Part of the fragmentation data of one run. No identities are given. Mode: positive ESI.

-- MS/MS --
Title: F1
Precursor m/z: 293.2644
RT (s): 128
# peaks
111.084   0.112 / 127.113   0.107 / 142.034   0.122 / 142.994   0.137
160.086   0.117 / 160.133   1.000 / 161.136   0.180 / 184.965   0.107
213.022   0.142 / 216.980   0.104 / 224.972   0.142 / 234.981   0.114
235.949   0.124 / 272.934   0.109 / 273.217   0.350 / 274.214   0.112
291.163   0.155 / 291.192   0.107

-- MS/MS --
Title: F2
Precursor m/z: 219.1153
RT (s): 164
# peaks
149.097   0.229 / 159.083   0.332 / 160.121   0.195 / 162.973   0.328
163.111   0.267 / 169.118   0.191 / 174.989   0.202 / 178.946   0.550
187.081   0.191 / 190.049   0.305 / 190.134   0.218 / 195.912   0.233
197.056   0.221 / 201.077   0.199 / 204.141   0.199 / 207.139   0.317
217.066   0.199 / 217.104   1.000

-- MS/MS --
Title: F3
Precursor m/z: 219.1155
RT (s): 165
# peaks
98.001   0.275 / 105.076   0.354 / 111.042   0.291 / 113.060   0.254
134.106   0.386 / 144.043   0.444 / 155.110   0.323 / 157.101   0.270
162.969   0.524 / 175.154   0.317 / 180.050   0.312 / 185.138   0.259
186.076   0.344 / 196.043   0.265 / 196.962   0.275 / 207.083   0.270
217.104   1.000 / 217.159   0.307

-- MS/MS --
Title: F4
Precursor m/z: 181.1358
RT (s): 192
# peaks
93.068   0.526 / 95.083   1.000 / 101.001   0.979 / 105.071   0.928
112.141   0.567 / 121.063   0.557 / 135.120   0.495 / 135.940   0.526
137.095   0.598 / 141.962   0.815 / 142.989   0.495 / 145.100   0.825
153.129   0.495 / 158.044   0.608 / 163.110   0.619 / 164.115   0.918
167.029   0.505 / 169.051   0.526

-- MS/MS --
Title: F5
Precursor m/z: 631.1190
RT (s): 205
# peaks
168.106   0.087 / 239.124   0.091 / 251.055   0.083 / 257.177   0.092
278.980   0.080 / 299.170   0.100 / 300.065   0.094 / 310.153   0.101
408.057   0.127 / 449.159   0.098 / 466.103   0.415 / 467.112   0.176
468.104   0.261 / 469.114   0.138 / 531.272   0.087 / 595.093   1.000
596.103   0.398 / 597.090   0.208

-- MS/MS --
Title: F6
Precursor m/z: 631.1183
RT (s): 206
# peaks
155.108   0.137 / 218.921   0.132 / 225.118   0.140 / 317.155   0.135
381.188   0.137 / 392.219   0.132 / 394.024   0.147 / 466.105   0.928
468.099   0.506 / 595.095   1.000 / 596.093   0.217 / 596.636   0.147
597.093   0.337 / 598.093   0.434 / 599.107   0.157 / 606.936   0.162
610.361   0.135 / 629.319   0.197

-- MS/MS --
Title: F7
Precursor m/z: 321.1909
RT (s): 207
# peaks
119.084   0.403 / 180.063   0.445 / 204.096   0.437 / 215.025   0.471
227.108   0.395 / 241.047   0.395 / 241.180   0.420 / 245.077   0.756
249.179   0.462 / 256.061   0.445 / 259.092   0.412 / 301.062   0.454
301.245   0.403 / 304.233   0.479 / 305.216   0.412 / 305.247   0.403
319.189   0.656 / 319.226   1.000

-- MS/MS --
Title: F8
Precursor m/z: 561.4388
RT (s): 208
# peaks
182.110   0.550 / 201.085   0.500 / 238.047   0.562 / 265.178   0.612
266.145   0.562 / 317.105   0.612 / 327.152   0.537 / 482.198   0.550
514.260   0.525 / 521.728   0.700 / 532.336   0.675 / 537.260   0.575
545.255   0.625 / 557.348   0.587 / 558.363   0.562 / 559.248   0.625
559.288   1.000 / 559.349   0.662

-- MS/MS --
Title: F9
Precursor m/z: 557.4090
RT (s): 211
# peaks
121.103   0.635 / 212.126   0.595 / 213.127   0.568 / 239.158   0.649
266.184   0.568 / 279.034   0.635 / 286.193   0.568 / 292.924   0.784
325.204   0.622 / 349.246   0.649 / 412.916   0.568 / 414.689   0.743
422.306   0.581 / 425.235   1.000 / 469.204   0.622 / 499.249   0.595
510.832   0.662 / 515.032   0.622

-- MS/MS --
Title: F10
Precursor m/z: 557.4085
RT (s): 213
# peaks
109.017   0.820 / 130.856   0.820 / 156.984   0.837 / 175.110   0.689
184.132   0.803 / 210.113   0.705 / 212.128   0.689 / 226.946   0.771
239.120   0.689 / 244.125   0.771 / 283.026   0.705 / 293.169   1.000
335.210   0.787 / 361.244   0.803 / 388.213   0.738 / 404.688   0.869
512.204   0.754 / 554.280   0.705

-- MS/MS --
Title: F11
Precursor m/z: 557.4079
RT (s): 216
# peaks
144.079   0.445 / 169.103   0.368 / 207.101   0.513 / 231.114   0.538
249.141   0.402 / 266.187   0.641 / 291.105   0.436 / 302.961   0.368
307.194   0.496 / 318.184   0.521 / 379.271   0.453 / 405.239   1.000
417.913   0.470 / 473.255   0.410 / 503.272   0.368 / 552.235   0.427
554.275   0.393 / 555.316   0.393

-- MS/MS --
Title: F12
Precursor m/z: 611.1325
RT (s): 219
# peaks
107.087   0.165 / 125.028   0.067 / 158.960   0.077 / 172.007   0.102
178.032   0.125 / 196.043   0.588 / 198.036   0.109 / 214.055   0.351
215.057   0.087 / 238.052   0.117 / 296.168   0.068 / 367.045   0.155
374.180   0.065 / 380.039   0.071 / 385.056   0.286 / 575.134   0.121
609.092   1.000 / 609.316   0.097

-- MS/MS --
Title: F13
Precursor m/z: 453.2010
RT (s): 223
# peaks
135.006   0.064 / 200.042   0.059 / 210.055   0.053 / 211.119   0.062
239.162   1.000 / 240.169   0.153 / 242.114   0.048 / 267.191   0.059
288.192   0.051 / 299.190   0.056 / 330.305   0.057 / 341.653   0.054
347.018   0.052 / 364.968   0.063 / 365.116   0.051 / 375.137   0.064
413.267   0.077 / 451.266   0.088

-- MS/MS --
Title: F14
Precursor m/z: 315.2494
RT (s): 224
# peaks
100.998   0.065 / 105.031   0.085 / 118.945   0.070 / 137.065   0.088
155.070   0.070 / 158.960   0.072 / 165.134   0.064 / 188.038   0.075
239.163   1.000 / 240.164   0.108 / 242.936   0.072 / 249.148   0.094
261.111   0.078 / 263.073   0.079 / 265.081   0.062 / 266.999   0.065
296.203   0.076 / 313.208   0.113

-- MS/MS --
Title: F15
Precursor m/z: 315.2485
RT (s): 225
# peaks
137.058   0.058 / 149.053   0.072 / 161.095   0.050 / 162.135   0.061
162.977   0.067 / 166.977   0.048 / 189.123   0.056 / 193.162   0.051
195.106   0.051 / 227.027   0.058 / 235.094   0.047 / 238.920   0.054
239.162   1.000 / 240.167   0.058 / 249.147   0.121 / 273.941   0.060
295.159   0.062 / 313.207   0.060

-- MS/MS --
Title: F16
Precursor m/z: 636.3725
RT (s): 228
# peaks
173.080   0.390 / 205.085   0.491 / 219.036   0.449 / 226.952   0.602
239.142   0.398 / 304.152   0.440 / 314.990   0.373 / 325.100   0.440
355.163   0.745 / 356.171   0.542 / 437.194   1.000 / 437.252   0.373
438.203   0.695 / 450.716   0.407 / 462.713   0.432 / 550.309   0.390
582.315   0.398 / 631.086   0.390

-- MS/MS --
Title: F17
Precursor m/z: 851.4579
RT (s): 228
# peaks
101.062   0.043 / 147.119   0.033 / 328.150   0.054 / 365.432   0.041
388.919   0.032 / 436.225   0.039 / 437.192   1.000 / 438.195   0.351
439.197   0.137 / 440.209   0.034 / 544.782   0.036 / 625.395   0.040
673.112   0.038 / 679.249   0.038 / 815.336   0.036 / 831.428   0.039
838.719   0.037 / 849.294   0.034

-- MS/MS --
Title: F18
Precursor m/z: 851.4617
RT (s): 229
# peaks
189.041   0.055 / 311.145   0.062 / 311.932   0.058 / 316.153   0.060
436.229   0.049 / 437.194   1.000 / 438.195   0.336 / 438.260   0.072
439.200   0.128 / 440.203   0.056 / 475.201   0.065 / 510.324   0.058
523.284   0.052 / 527.280   0.055 / 556.358   0.052 / 589.067   0.052
603.534   0.067 / 694.001   0.052

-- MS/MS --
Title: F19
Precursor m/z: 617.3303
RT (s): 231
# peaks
196.131   0.425 / 235.140   0.449 / 244.132   1.000 / 245.137   0.236
256.069   0.388 / 258.073   0.265 / 265.187   0.224 / 292.049   0.633
294.043   0.615 / 321.175   0.227 / 354.139   0.224 / 371.219   0.860
372.224   0.300 / 405.129   0.283 / 434.268   0.306 / 437.196   0.251
545.333   0.227 / 581.304   0.574

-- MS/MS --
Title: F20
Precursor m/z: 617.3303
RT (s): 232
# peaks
196.136   0.145 / 220.092   0.072 / 235.141   0.093 / 244.133   1.000
245.137   0.211 / 256.070   0.065 / 265.196   0.061 / 289.191   0.058
292.047   0.084 / 371.216   0.405 / 372.220   0.111 / 373.231   0.070
526.294   0.069 / 546.328   0.078 / 581.306   0.233 / 582.317   0.083
583.303   0.104 / 613.334   0.053

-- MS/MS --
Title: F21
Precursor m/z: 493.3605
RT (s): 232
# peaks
156.817   0.452 / 160.081   0.615 / 173.140   0.375 / 185.094   0.375
241.091   0.461 / 251.161   0.480 / 277.121   0.442 / 281.151   0.423
307.826   0.480 / 369.189   0.461 / 391.257   0.788 / 392.306   0.461
403.294   0.702 / 406.262   0.480 / 431.879   0.394 / 467.850   0.432
475.310   1.000 / 490.324   0.413

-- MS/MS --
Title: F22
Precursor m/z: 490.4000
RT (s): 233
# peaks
203.082   0.196 / 217.061   0.233 / 221.134   0.215 / 225.076   0.205
229.130   0.210 / 251.163   0.361 / 261.156   0.228 / 275.062   0.224
296.226   0.196 / 317.123   0.205 / 321.054   0.224 / 335.228   0.192
368.871   0.233 / 391.254   1.000 / 392.258   0.297 / 453.292   0.192
475.309   0.297 / 476.286   0.210

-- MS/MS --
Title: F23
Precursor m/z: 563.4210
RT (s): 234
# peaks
135.010   0.255 / 150.950   0.273 / 165.126   0.267 / 220.129   0.442
221.134   0.333 / 237.149   0.255 / 238.143   1.000 / 245.124   0.315
257.091   0.255 / 275.947   0.273 / 292.931   0.267 / 325.107   0.260
333.211   0.267 / 367.672   0.321 / 427.165   0.267 / 560.321   0.248
561.249   0.267 / 561.301   0.364

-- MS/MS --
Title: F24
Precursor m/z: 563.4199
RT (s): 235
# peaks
170.155   0.527 / 198.157   0.353 / 220.130   1.000 / 221.132   0.443
237.137   0.323 / 238.141   0.796 / 239.144   0.317 / 249.163   0.275
251.171   0.281 / 253.153   0.485 / 272.142   0.287 / 326.217   0.281
333.212   0.461 / 334.216   0.305 / 351.221   0.443 / 377.208   0.275
498.524   0.347 / 547.465   0.347

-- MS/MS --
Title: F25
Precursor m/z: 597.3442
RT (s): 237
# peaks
130.087   0.094 / 181.109   0.174 / 193.156   0.087 / 196.133   1.000
197.135   0.240 / 365.145   0.121 / 367.148   0.101 / 381.211   0.105
465.189   0.089 / 467.193   0.093 / 529.371   0.142 / 578.275   0.319
579.274   0.109 / 579.377   0.093 / 580.268   0.331 / 581.275   0.146
582.287   0.096 / 594.296   0.103

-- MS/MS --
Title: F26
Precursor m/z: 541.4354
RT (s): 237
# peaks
170.150   0.141 / 196.134   0.113 / 198.149   1.000 / 199.151   0.141
242.145   0.067 / 278.206   0.059 / 311.253   0.060 / 321.150   0.070
349.130   0.071 / 455.030   0.063 / 461.228   0.070 / 480.477   0.060
495.733   0.077 / 497.325   0.071 / 498.486   0.081 / 509.990   0.077
519.494   0.088 / 526.329   0.070

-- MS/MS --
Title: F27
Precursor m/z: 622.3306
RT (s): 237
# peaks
186.138   0.095 / 190.086   0.099 / 196.130   0.145 / 220.098   0.107
256.153   0.095 / 294.044   0.150 / 367.237   0.100 / 406.222   0.145
408.218   0.107 / 545.335   0.102 / 546.324   0.122 / 555.808   0.089
583.305   0.097 / 584.321   0.100 / 619.280   1.000 / 619.377   0.110
620.285   0.501 / 620.380   0.104

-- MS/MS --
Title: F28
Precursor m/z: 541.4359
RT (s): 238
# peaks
135.064   0.079 / 146.075   0.097 / 170.154   0.169 / 171.162   0.097
184.883   0.088 / 196.131   0.159 / 197.134   0.101 / 198.150   1.000
199.151   0.138 / 255.142   0.095 / 291.074   0.086 / 425.862   0.079
426.019   0.083 / 482.180   0.079 / 498.478   0.095 / 499.324   0.079
524.359   0.109 / 539.328   0.097

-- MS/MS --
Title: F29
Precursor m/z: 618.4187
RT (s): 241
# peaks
111.044   0.131 / 161.095   0.133 / 210.111   0.123 / 235.148   0.128
240.122   0.118 / 244.135   0.126 / 306.166   0.362 / 321.176   0.128
335.194   0.121 / 374.981   0.126 / 406.219   1.000 / 407.221   0.174
452.274   0.174 / 453.271   0.154 / 468.217   0.121 / 519.513   0.133
542.198   0.115 / 563.331   0.115

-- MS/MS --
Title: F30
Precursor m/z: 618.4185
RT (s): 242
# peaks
135.008   0.243 / 141.049   0.220 / 210.113   0.220 / 260.083   0.239
306.170   1.000 / 310.163   0.289 / 356.908   0.229 / 406.221   0.890
407.204   0.216 / 452.266   0.344 / 453.275   0.358 / 462.905   0.225
481.202   0.211 / 482.268   0.298 / 551.379   0.252 / 552.141   0.234
566.789   0.280 / 615.289   0.220

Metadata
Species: Cyanobacteria
MS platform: maXis
Preparation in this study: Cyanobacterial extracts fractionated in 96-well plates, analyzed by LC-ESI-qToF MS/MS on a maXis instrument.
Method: LC-ESI-qToF MS/MS, maXis
Title: Cyanobacteria
